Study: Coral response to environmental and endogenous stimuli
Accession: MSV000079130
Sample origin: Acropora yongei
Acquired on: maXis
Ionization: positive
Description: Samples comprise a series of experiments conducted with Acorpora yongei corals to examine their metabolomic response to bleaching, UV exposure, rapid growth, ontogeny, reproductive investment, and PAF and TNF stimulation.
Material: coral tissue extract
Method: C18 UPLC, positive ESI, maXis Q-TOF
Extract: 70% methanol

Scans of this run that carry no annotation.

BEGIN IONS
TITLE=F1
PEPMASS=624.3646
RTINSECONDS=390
104.1096 114
156.1040 58
184.0729 999
185.0731 126
205.1625 51
285.0968 61
291.1639 56
293.1266 51
320.2597 55
356.8652 52
358.2405 50
371.1659 87
385.6775 47
413.2826 47
420.0749 57
441.3274 49
442.3648 54
444.3847 48
465.2610 70
478.2326 50
480.7166 52
527.2816 59
531.3016 60
564.2664 67
574.3903 59
604.3281 51
606.3945 49
622.4066 69
END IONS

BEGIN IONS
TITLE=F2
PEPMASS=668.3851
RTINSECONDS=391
87.1020 53
104.1066 123
107.9665 57
132.1010 75
166.0597 67
184.0722 999
185.0719 47
220.9331 64
259.1138 47
306.0781 51
356.2451 49
372.1847 57
397.2735 48
410.1812 53
411.3146 51
437.2979 58
452.3280 48
454.1796 55
462.0984 53
479.2777 48
482.1139 53
498.8531 53
506.3576 51
535.3506 53
580.4036 85
607.3040 74
608.3092 53
609.3117 49
END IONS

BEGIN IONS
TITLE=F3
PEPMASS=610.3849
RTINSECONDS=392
114.9877 90
122.1028 76
182.8917 114
184.0708 999
185.0771 105
200.9424 98
262.9621 106
298.2318 82
310.8977 100
341.2009 76
342.2351 85
354.1291 82
364.1422 93
395.3236 90
415.2261 90
415.2829 77
436.0453 82
461.2295 90
469.1015 109
473.2443 79
488.2369 95
511.2184 100
525.7737 85
540.3205 101
553.2480 129
553.2981 140
607.3788 82
610.3903 150
END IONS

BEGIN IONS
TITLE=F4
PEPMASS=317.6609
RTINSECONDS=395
97.9932 353
104.1078 475
105.0703 347
112.9890 582
152.9862 481
153.9834 337
158.0776 369
162.9456 342
170.9949 935
180.9493 315
189.0069 999
198.9659 684
205.0407 315
207.0138 550
210.9734 358
222.9916 310
240.0320 374
250.9609 310
254.9907 577
261.1588 379
265.1225 353
270.0339 342
270.1671 577
273.0091 534
275.1332 305
295.9899 320
296.0591 363
312.9894 326
END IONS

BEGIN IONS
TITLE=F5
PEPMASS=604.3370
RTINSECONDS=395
113.0715 118
143.0733 129
146.9812 124
184.0744 377
185.0765 137
189.0095 126
196.0723 415
198.9680 131
278.1412 141
305.3137 116
385.1709 133
413.3124 120
420.2927 160
421.2919 359
422.2983 224
424.1981 147
428.2451 118
429.1722 118
429.2135 116
445.2678 149
464.3573 120
472.3596 114
543.2854 209
545.2877 999
546.2897 607
569.3666 126
589.7277 118
602.4140 185
END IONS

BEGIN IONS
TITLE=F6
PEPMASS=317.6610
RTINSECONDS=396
104.1050 999
112.9907 292
114.9645 268
116.9812 288
123.1167 288
124.9963 404
126.0041 327
152.9894 273
165.0355 317
170.9936 955
173.0432 341
175.1149 351
178.0397 356
195.0594 297
202.9621 278
207.0208 678
220.9893 278
233.0486 288
234.1253 292
236.1577 283
238.1161 312
240.0315 278
263.1563 283
264.0513 322
270.1658 292
272.9142 322
279.1679 317
296.0564 390
END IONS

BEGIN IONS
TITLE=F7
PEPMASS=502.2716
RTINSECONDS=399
120.9656 83
145.9980 149
164.0091 106
164.1526 51
176.9922 109
184.0706 44
188.0530 46
195.0014 290
206.1221 48
238.0462 44
267.2601 46
319.1896 49
339.2876 553
340.2942 193
341.3009 95
349.0966 43
366.0910 43
379.2833 49
380.2834 60
381.2904 43
441.2360 204
443.2449 83
445.2659 130
459.2484 999
459.3523 45
460.2511 333
461.2530 149
482.2946 46
END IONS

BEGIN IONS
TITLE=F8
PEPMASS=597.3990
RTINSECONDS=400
104.1030 43
121.0696 35
125.0945 35
129.0540 35
133.0863 144
134.0896 37
177.1009 35
184.0728 704
184.1379 35
185.0736 116
219.0061 35
227.1991 999
228.2035 121
271.2177 35
291.2426 34
301.1442 45
313.2685 33
321.2594 38
330.2922 38
339.1691 34
349.2302 36
351.9653 42
408.2818 41
441.2530 35
506.5199 41
528.1421 47
544.3082 41
594.3536 48
END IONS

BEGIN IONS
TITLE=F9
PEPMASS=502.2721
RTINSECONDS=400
127.1148 111
179.0053 141
184.0705 296
185.0573 107
195.0040 283
206.0561 107
226.9973 136
236.9908 107
243.0213 155
301.0509 117
314.1286 126
314.2697 106
339.2876 519
342.3298 119
348.3159 106
351.7003 117
365.3142 132
368.2223 106
441.2350 175
442.1523 115
445.2727 266
459.2491 999
460.2529 285
461.2641 168
465.3693 132
478.3250 145
500.3509 117
502.2782 106
END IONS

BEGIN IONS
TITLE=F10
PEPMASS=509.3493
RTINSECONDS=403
104.1059 82
125.0032 52
133.0798 75
148.1205 51
168.0732 80
181.0480 53
184.0722 196
185.0816 91
187.1450 59
209.0781 48
213.0071 49
221.0725 56
227.1997 999
228.2026 205
248.0200 53
250.9370 58
301.0543 48
338.3085 97
371.1418 49
443.3121 48
452.0452 56
455.2668 60
468.3232 87
469.2971 81
476.2856 48
491.3261 49
506.3316 49
507.3236 53
END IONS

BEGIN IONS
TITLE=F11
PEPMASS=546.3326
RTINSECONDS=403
146.9803 999
185.0708 134
194.9985 172
217.0343 116
261.1299 116
265.0973 125
313.1381 129
319.1383 156
321.1257 234
323.6957 116
325.7003 183
331.1028 125
339.2867 127
341.3020 511
342.3055 277
351.0772 132
357.2155 129
363.2971 125
373.0420 120
394.8819 127
400.3066 120
416.1324 132
445.3299 125
466.3786 116
485.2645 156
487.2777 799
488.2804 140
493.4724 129
END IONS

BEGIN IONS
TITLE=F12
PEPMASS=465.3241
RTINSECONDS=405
133.0845 66
135.0453 56
135.0684 65
181.0132 62
184.0839 77
199.8866 57
227.1999 999
228.1321 64
228.2047 179
229.2002 106
239.1894 58
242.1998 71
244.0804 58
254.9441 59
259.0982 64
275.1615 64
279.0375 66
308.0769 73
311.2533 65
321.1442 57
343.0393 58
354.2427 68
401.1631 78
409.3240 57
437.9606 59
441.1818 66
446.1786 57
463.3014 57
END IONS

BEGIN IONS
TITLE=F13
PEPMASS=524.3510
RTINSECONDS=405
104.1072 144
107.9625 80
120.9667 86
123.1169 80
125.0001 93
135.1193 100
168.9654 80
184.0719 999
185.0790 86
187.1006 88
194.1296 93
227.2004 170
235.0645 97
265.2561 93
321.0800 88
331.1028 81
341.2981 178
355.3002 88
356.8996 84
357.7159 88
426.7054 81
440.3085 86
443.2995 94
445.0485 80
465.2292 167
483.2325 84
504.3631 157
506.3540 80
END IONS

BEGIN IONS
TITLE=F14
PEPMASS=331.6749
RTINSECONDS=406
104.1099 215
173.0130 324
177.0321 355
183.0024 198
185.0759 290
191.0239 205
195.0900 198
199.9398 235
201.0416 269
213.0446 273
217.0369 242
226.1223 228
227.1987 999
228.2044 225
229.9311 208
233.0846 188
233.1428 235
236.9798 191
261.2228 215
270.1629 365
271.1615 198
280.1786 194
282.0338 198
282.1341 218
285.9612 198
289.1547 528
296.0609 211
314.0787 211
END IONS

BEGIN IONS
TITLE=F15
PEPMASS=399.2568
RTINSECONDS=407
105.0705 790
122.0194 728
125.0075 604
167.0434 900
169.0169 654
175.1175 543
184.0674 666
195.1038 555
202.0898 728
209.0087 753
212.0117 888
216.0061 802
216.9812 715
223.0294 765
237.1558 629
239.1275 691
240.0763 654
255.1312 753
261.2099 666
276.0994 839
290.0308 999
292.1665 617
341.2381 666
349.2406 617
353.1978 629
358.1973 765
359.2490 962
397.2998 691
END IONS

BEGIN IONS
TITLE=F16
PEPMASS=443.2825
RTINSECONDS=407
109.1089 594
117.0651 612
137.0946 711
140.0703 513
145.1033 576
151.1095 531
157.1052 504
159.1147 918
180.1090 558
202.0134 495
211.0999 639
217.1688 585
223.1513 504
231.1384 531
233.0850 513
239.1890 531
245.1632 558
251.1768 540
253.1911 666
267.1789 648
269.1945 999
275.1743 747
316.0568 576
337.2944 522
375.1238 648
401.3059 504
425.3532 576
441.3274 684
END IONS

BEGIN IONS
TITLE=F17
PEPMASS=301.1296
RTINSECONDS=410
98.9882 254
104.1070 944
112.9908 512
118.9220 233
125.0004 229
129.9777 288
130.9984 237
131.0372 258
136.9348 309
139.0287 258
154.9402 237
162.9453 432
166.0570 220
166.0827 237
172.9502 411
180.9599 432
181.0208 279
181.9699 288
182.9915 237
184.0725 999
203.0016 250
210.9624 470
224.0975 245
226.0098 233
228.0203 237
241.1102 398
243.1603 313
268.9210 254
END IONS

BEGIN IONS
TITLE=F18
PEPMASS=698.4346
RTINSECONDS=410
104.1138 35
125.0007 39
140.1125 38
184.0723 999
185.0744 142
214.1088 37
250.2213 45
251.0531 35
269.1429 42
270.3130 35
270.9613 43
288.9199 74
362.2802 40
375.2121 35
385.0716 41
389.2184 54
413.1892 36
413.3025 36
413.7314 43
417.3502 39
511.3925 43
519.2007 37
524.3832 37
546.3454 60
553.3000 41
575.3489 41
641.3330 59
695.4286 48
END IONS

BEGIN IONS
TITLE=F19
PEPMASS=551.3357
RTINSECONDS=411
159.0844 159
184.0733 999
195.0047 168
195.0286 181
200.0944 187
201.0428 187
207.9937 211
227.1871 175
227.1953 226
237.1250 196
257.0737 187
271.3283 168
277.1617 184
282.0302 168
341.2953 259
348.7161 184
369.9379 235
375.1813 162
397.6898 168
401.2299 162
426.2974 162
433.2534 187
461.2658 526
463.3609 181
489.2857 310
507.3070 178
548.2977 172
549.3708 265
END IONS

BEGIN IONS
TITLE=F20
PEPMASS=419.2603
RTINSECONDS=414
104.1037 658
107.0503 417
127.0337 379
135.1168 367
137.0576 443
153.0261 322
164.1085 329
184.0728 999
185.0731 405
205.1226 379
209.1238 322
212.9399 348
213.0300 310
235.0824 392
237.0424 354
254.0356 341
257.0420 411
287.1469 329
315.1269 329
315.2682 322
333.1696 373
334.1693 348
335.1595 462
335.2179 500
343.1862 310
375.1892 322
405.7394 322
417.2978 310
END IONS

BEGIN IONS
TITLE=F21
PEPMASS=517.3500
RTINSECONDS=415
101.0582 69
104.1067 999
105.1101 80
132.1015 298
149.0906 76
164.0121 80
184.0758 105
186.0749 67
196.0055 70
211.1027 73
213.0794 84
217.0515 69
221.1639 86
241.9764 94
245.0696 87
252.1408 93
274.0298 89
291.9046 74
299.6741 96
337.1993 96
345.2206 83
375.1815 89
445.2408 76
473.2592 90
480.3108 72
493.2150 70
510.3799 129
515.2950 92
END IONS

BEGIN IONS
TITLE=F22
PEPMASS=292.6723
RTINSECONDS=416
104.1070 851
112.9904 422
124.9999 186
131.0008 196
136.9297 302
158.0420 138
162.9483 238
167.0442 132
168.0557 148
174.9490 134
180.9568 320
184.0726 999
192.9555 266
198.9661 270
210.9642 282
216.9856 118
228.9759 172
235.1190 130
236.9840 358
244.0221 134
252.1897 140
254.1371 208
254.9972 360
256.0066 132
274.7155 138
274.7586 128
280.8451 126
284.1398 126
END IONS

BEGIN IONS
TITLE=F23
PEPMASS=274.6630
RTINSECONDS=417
102.9255 190
104.1065 553
112.9910 792
118.9230 279
124.9987 181
136.9303 490
150.1010 164
162.9445 622
166.9408 202
172.9514 271
175.0361 190
180.9540 334
184.0728 728
186.0819 181
192.9572 999
208.0003 167
210.9658 443
214.9634 164
222.0204 322
225.1569 161
226.0148 213
226.9792 155
228.9764 596
240.0333 193
254.9921 297
255.1029 167
256.9818 161
258.0368 262
END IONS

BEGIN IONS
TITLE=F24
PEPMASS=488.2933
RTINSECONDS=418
120.9664 47
145.9984 128
176.9924 534
195.0035 132
265.1497 31
365.3018 71
423.1821 44
427.2665 101
445.2689 999
446.2724 348
447.2691 84
END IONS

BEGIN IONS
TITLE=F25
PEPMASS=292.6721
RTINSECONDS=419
101.9488 113
104.1064 234
112.9901 163
118.9182 177
136.9311 179
139.0246 90
154.9420 354
162.9482 181
172.9495 168
175.0470 96
179.9734 92
180.9581 133
184.0711 156
192.9577 429
193.9637 90
198.9620 128
199.0999 129
210.9693 999
226.0086 158
228.9790 399
232.9673 89
236.9832 197
239.0545 115
243.9129 101
244.0248 90
254.9949 126
275.0762 120
END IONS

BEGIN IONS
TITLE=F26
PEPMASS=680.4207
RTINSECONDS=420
98.9885 150
116.1049 140
184.0462 140
184.0719 999
220.0914 133
223.0894 138
242.1349 161
253.0634 136
279.1208 147
294.1982 143
313.2827 133
335.1422 133
342.3064 147
352.2605 136
377.1317 140
449.0336 143
455.3350 133
459.3143 136
465.2219 175
473.3011 136
495.3732 168
510.4034 208
524.3348 133
610.4457 143
644.1883 140
677.3925 138
678.3770 164
678.4233 154
END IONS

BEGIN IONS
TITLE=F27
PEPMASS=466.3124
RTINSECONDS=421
98.0994 43
107.9625 44
122.0987 43
142.0298 46
155.0101 66
156.0172 53
169.0490 47
175.0282 49
184.0814 45
198.0478 67
223.1100 47
237.0672 54
251.1924 46
294.3142 999
295.3188 445
296.3214 67
312.3278 235
313.3280 139
341.2943 52
365.0401 43
388.8385 46
392.2907 234
393.3094 80
395.3248 43
407.3170 50
448.3228 135
463.3074 43
464.3239 47
END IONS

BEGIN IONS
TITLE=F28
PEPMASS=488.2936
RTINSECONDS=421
104.1035 187
145.9870 165
147.1170 441
163.0119 219
169.0197 197
171.1219 171
173.0146 190
176.9937 406
184.0727 368
194.1185 159
203.1013 181
210.1095 203
211.1464 162
282.9037 244
310.9303 165
331.0701 190
344.2013 162
365.3037 263
399.2895 197
405.2992 181
417.2501 165
425.2348 181
445.2662 999
446.2700 241
447.2752 273
470.3020 155
485.3098 171
486.3207 257
END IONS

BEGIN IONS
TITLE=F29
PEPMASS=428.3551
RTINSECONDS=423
93.0671 999
123.1191 565
133.0995 980
142.1082 575
149.1298 519
151.0976 858
154.9453 641
157.1031 820
159.1129 575
169.1042 509
173.1483 613
202.0676 537
215.1766 698
218.9561 509
223.1518 509
226.1556 594
226.9494 519
236.1460 509
255.2144 594
274.1359 669
281.1960 584
333.2139 575
337.0263 537
339.2241 801
361.2744 575
390.3079 547
396.3586 556
410.2587 603
END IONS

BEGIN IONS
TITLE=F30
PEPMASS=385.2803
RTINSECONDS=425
104.1059 492
111.0740 353
124.1147 346
125.0922 438
136.9250 415
137.0998 453
153.1298 307
157.1029 361
159.0069 384
159.1199 999
175.0256 484
209.0419 446
210.1297 415
213.9841 415
245.0326 384
245.9868 346
254.9313 399
265.0907 346
269.2121 492
273.0264 407
279.2236 476
309.1396 407
325.3261 407
341.1950 338
365.3368 384
383.2235 438
383.2703 369
383.6756 361
END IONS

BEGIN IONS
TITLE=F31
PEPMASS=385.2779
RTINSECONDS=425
109.0993 523
118.9222 650
123.0484 790
125.0966 546
133.0981 604
134.9528 569
139.0782 744
151.1464 592
154.9328 685
159.1149 999
162.0884 581
163.0170 604
181.0506 581
184.0714 500
204.0526 581
213.9841 662
214.9167 523
216.9785 534
227.1351 639
242.9343 639
279.8925 546
283.2386 685
299.1580 500
324.3225 848
340.0344 511
367.1230 523
378.1949 569
383.2196 569
END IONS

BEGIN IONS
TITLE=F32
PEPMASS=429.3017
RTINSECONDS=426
112.9887 774
135.1147 737
136.1135 774
139.0806 687
141.0945 674
147.1096 725
153.0879 712
155.0865 725
159.1179 974
163.1492 861
169.1025 799
175.1099 712
175.1388 799
176.1437 849
184.0789 824
185.0734 887
187.1177 749
189.1623 912
204.0497 774
223.2170 712
225.1718 762
253.0663 999
257.1126 662
315.2263 787
339.2971 749
343.1830 874
357.1815 687
359.2381 699
END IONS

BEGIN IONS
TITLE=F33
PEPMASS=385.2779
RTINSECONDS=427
109.0969 556
116.0729 733
119.0159 620
136.9347 620
138.9191 759
145.0991 834
152.0608 999
155.0001 607
167.0621 645
169.1107 847
171.0313 797
179.0411 733
184.0778 797
184.1140 809
186.9168 696
199.0186 657
199.0831 607
209.1275 645
217.0377 595
221.1529 544
249.0465 632
261.0437 569
277.1001 620
293.1482 670
294.2635 645
301.9327 582
311.0223 531
325.0405 645
END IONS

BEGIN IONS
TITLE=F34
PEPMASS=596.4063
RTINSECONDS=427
104.1104 89
137.0535 81
184.0733 999
185.0468 74
185.0782 111
186.0755 84
245.0613 86
259.1340 70
290.0815 216
306.1281 72
320.0331 102
341.3025 71
343.2908 86
365.0183 75
366.6779 91
405.0679 74
412.2330 71
423.4280 96
437.2580 88
438.3177 102
473.2973 162
474.7678 85
511.3870 71
527.7682 79
531.4642 72
537.3669 81
593.3970 85
594.4495 71
END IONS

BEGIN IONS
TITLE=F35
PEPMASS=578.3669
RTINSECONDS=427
106.0498 999
107.0590 120
109.0304 100
147.0425 94
159.0827 114
184.0712 122
227.0218 118
258.0875 102
312.1324 104
347.2885 104
352.3208 122
354.9706 98
373.1659 132
387.2988 120
398.3255 255
399.3325 183
405.2222 106
406.2383 108
416.3395 193
417.3445 217
427.2163 96
437.3225 165
438.3461 118
451.2469 96
463.2303 128
575.3902 295
576.4037 211
576.4439 96
END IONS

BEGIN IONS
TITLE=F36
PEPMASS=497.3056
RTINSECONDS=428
95.0506 128
100.0806 159
136.0395 167
150.9632 144
171.1118 154
182.0511 151
186.0877 128
191.1055 154
213.1934 146
226.9796 141
240.1264 128
268.1263 141
275.1718 182
323.2344 134
338.8726 128
339.2867 136
341.3059 139
369.2213 157
390.9848 139
405.2278 136
410.1986 131
437.2640 999
438.2926 249
457.3250 157
463.2642 159
464.3442 151
467.2865 159
495.3055 128
END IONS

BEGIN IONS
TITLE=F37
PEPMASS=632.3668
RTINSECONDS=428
104.1061 107
121.0566 107
127.0319 124
145.0702 124
181.0108 111
184.0739 518
225.0796 169
257.0811 128
307.1140 109
330.8643 111
348.1528 103
383.8790 111
387.1457 126
393.1798 137
429.2751 109
433.7399 118
440.8313 103
449.3295 272
450.3253 105
480.3341 116
523.2420 103
571.3066 175
573.3139 999
574.2108 111
574.3188 413
630.1731 107
630.3647 107
630.4467 143
END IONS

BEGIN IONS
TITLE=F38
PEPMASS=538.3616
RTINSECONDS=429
98.9856 123
104.1061 229
129.9839 136
139.1489 121
155.0111 121
173.0254 151
179.1067 149
184.0725 591
185.0683 224
196.0368 134
240.0986 151
258.1203 155
282.2887 132
288.9109 149
296.1507 127
299.2970 127
325.1805 125
336.2181 123
338.3452 127
355.3204 134
435.2079 114
437.2679 999
437.3450 181
438.2673 272
467.3277 155
478.3037 114
496.2577 125
535.3615 153
END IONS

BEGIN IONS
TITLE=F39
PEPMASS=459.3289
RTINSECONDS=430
96.0818 113
104.1082 189
109.0984 101
134.1059 111
135.1173 108
137.1350 104
138.1390 113
145.1028 201
155.0921 120
161.0920 194
173.1380 160
192.1206 177
194.9350 156
227.1457 132
243.1055 111
253.1397 142
258.1961 104
259.2012 104
278.1180 104
299.2351 106
312.2308 111
329.2397 109
344.2795 128
365.2159 123
381.2720 132
399.2874 999
400.2948 267
401.2157 111
END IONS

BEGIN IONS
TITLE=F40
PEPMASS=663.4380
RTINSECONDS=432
104.1078 55
105.1116 52
119.0852 47
125.0011 39
136.0812 52
152.0630 45
181.0857 43
184.0726 999
185.0721 59
190.0998 35
198.1265 35
207.1490 50
211.0426 39
217.1108 43
264.9356 46
268.9415 35
339.2793 44
361.0969 48
373.8977 43
436.2718 42
466.3662 43
480.3297 41
499.3170 38
603.3147 43
609.3648 41
646.4130 36
660.4946 39
661.4147 63
END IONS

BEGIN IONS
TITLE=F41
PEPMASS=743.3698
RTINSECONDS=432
107.9669 74
109.1010 102
143.0662 78
151.0782 101
161.0819 70
181.1367 75
184.0743 355
199.0971 70
226.9587 70
243.0931 71
250.0209 77
261.0404 70
267.2733 101
311.1205 71
320.1754 84
482.3516 73
483.3675 999
484.3686 525
485.3781 122
539.4078 75
543.3206 87
555.4056 80
556.3823 71
556.4622 71
561.3893 77
683.3615 106
726.3995 94
728.4155 73
END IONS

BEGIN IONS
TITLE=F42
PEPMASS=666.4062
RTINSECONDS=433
98.9866 66
148.0965 74
155.0088 73
158.9596 70
183.2050 76
184.0718 999
199.0977 133
216.9350 82
217.1064 86
218.1209 67
221.2269 68
237.9357 65
246.1279 77
289.0869 78
341.2974 84
384.1132 68
386.2301 69
400.1759 74
451.2574 160
482.3647 77
483.3669 329
484.3700 147
484.4146 99
485.3598 197
604.7853 75
609.3498 351
663.4634 139
664.4570 107
END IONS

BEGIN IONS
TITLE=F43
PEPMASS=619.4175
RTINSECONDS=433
95.0837 169
157.9851 124
165.9218 127
177.0936 164
184.0734 999
197.0888 147
206.0565 129
215.1448 139
239.2330 124
247.0529 142
253.0795 139
259.1275 147
262.9227 122
268.0189 127
279.1844 134
329.2880 164
336.2109 157
338.1880 159
349.0894 174
407.0207 129
432.1458 152
461.2490 152
477.0904 159
484.1453 129
557.3154 124
559.3295 159
617.3004 139
617.3896 216
END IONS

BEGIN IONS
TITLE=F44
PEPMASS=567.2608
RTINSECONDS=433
102.0654 917
126.0805 917
130.0486 698
138.0501 794
143.0852 862
162.9513 917
184.0714 876
199.1111 561
222.9619 602
239.0545 616
251.1803 602
256.8994 616
272.0939 643
284.6913 780
298.2162 575
315.0504 575
338.1697 712
355.8371 575
373.3080 616
436.0560 862
451.2805 643
465.3528 753
473.2900 630
535.3755 999
541.1425 616
549.2559 616
560.3985 671
565.3454 575
END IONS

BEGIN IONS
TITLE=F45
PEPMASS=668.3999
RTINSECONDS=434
133.0986 119
155.0078 117
175.0790 167
184.0742 999
185.0781 217
217.1148 134
220.9403 119
231.1125 126
341.3037 217
371.1864 139
373.2357 121
392.2303 141
393.1216 119
403.2641 130
404.2838 124
424.6745 117
466.3288 121
471.3144 147
473.2953 217
483.3690 709
484.3671 230
485.3635 425
486.3650 392
560.0840 139
609.3568 860
610.3604 358
611.3597 243
613.3494 160
END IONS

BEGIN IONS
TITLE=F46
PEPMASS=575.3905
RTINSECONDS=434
123.1173 563
146.9776 518
189.0810 527
221.0408 500
226.9472 518
250.0529 518
267.1599 518
283.2666 472
287.9956 500
303.1378 481
308.0467 490
320.1405 590
328.1341 527
334.1457 472
334.8737 500
346.7070 563
373.1357 518
375.1953 554
413.1878 581
440.1808 581
447.2235 608
449.2164 536
475.2587 536
475.3108 654
515.3145 999
539.2933 618
549.2896 500
573.3544 981
END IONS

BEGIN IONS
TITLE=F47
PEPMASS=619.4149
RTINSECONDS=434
104.1063 180
125.0085 149
132.0126 143
184.0728 999
196.0958 210
200.1013 207
216.9149 207
219.0570 210
226.9532 177
236.1009 165
244.0875 158
328.0115 143
331.8831 165
339.2216 171
341.2112 155
393.3189 149
398.9077 152
429.2391 171
445.2705 432
446.2625 301
477.2957 168
481.3303 146
483.2884 155
499.2853 149
524.9153 149
558.3239 271
603.4316 192
617.3987 350
END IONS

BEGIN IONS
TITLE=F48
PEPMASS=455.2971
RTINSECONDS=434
95.0858 708
107.9650 683
124.9965 784
143.0831 848
166.0683 734
177.1655 696
185.0769 784
185.1337 747
187.0123 721
205.0810 696
213.1125 708
225.0742 633
241.1210 747
258.9102 708
267.0591 860
279.1880 734
285.1992 683
298.0587 822
303.1794 999
311.2054 683
325.1738 633
330.1379 810
335.1906 696
336.6825 974
351.1531 683
354.2890 658
399.2894 772
453.2788 633
END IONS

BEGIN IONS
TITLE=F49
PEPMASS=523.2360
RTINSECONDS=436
102.0232 173
104.1079 844
108.0807 164
125.0007 188
149.0919 173
158.9623 149
167.9740 164
184.0719 999
184.9847 167
208.0728 193
237.0251 176
241.9683 188
271.2216 185
298.3162 161
313.0862 182
332.2418 167
349.2757 188
368.1277 182
375.1447 173
385.1557 182
393.2593 155
423.2197 149
431.1705 149
466.3283 155
481.3478 340
483.3393 296
521.3395 188
521.3871 161
END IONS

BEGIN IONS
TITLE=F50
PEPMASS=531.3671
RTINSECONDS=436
145.9993 284
158.9621 272
179.0481 306
184.0706 301
185.0778 323
191.9983 573
233.1131 341
239.0359 346
255.1129 301
271.1688 295
339.2895 806
367.3220 278
369.3463 290
377.0740 318
415.2403 272
433.3048 295
435.2458 301
436.3068 272
437.4616 284
441.2548 465
458.1297 306
459.2492 533
471.2744 284
473.2961 999
474.3067 465
488.2789 346
515.3635 290
529.3489 517
END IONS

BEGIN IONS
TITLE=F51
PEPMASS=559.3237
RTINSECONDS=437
103.0428 536
122.1034 755
154.0846 768
158.9595 999
160.9732 548
184.0733 841
200.9462 573
208.0524 573
220.9336 658
277.1761 585
288.9237 548
296.2980 743
307.1907 646
332.0709 768
339.3014 548
353.2588 621
377.1938 548
388.8353 609
405.1476 536
413.7736 731
432.1829 536
435.7774 828
455.0127 560
464.3528 707
496.3509 621
498.2992 597
523.2921 573
556.3070 621
END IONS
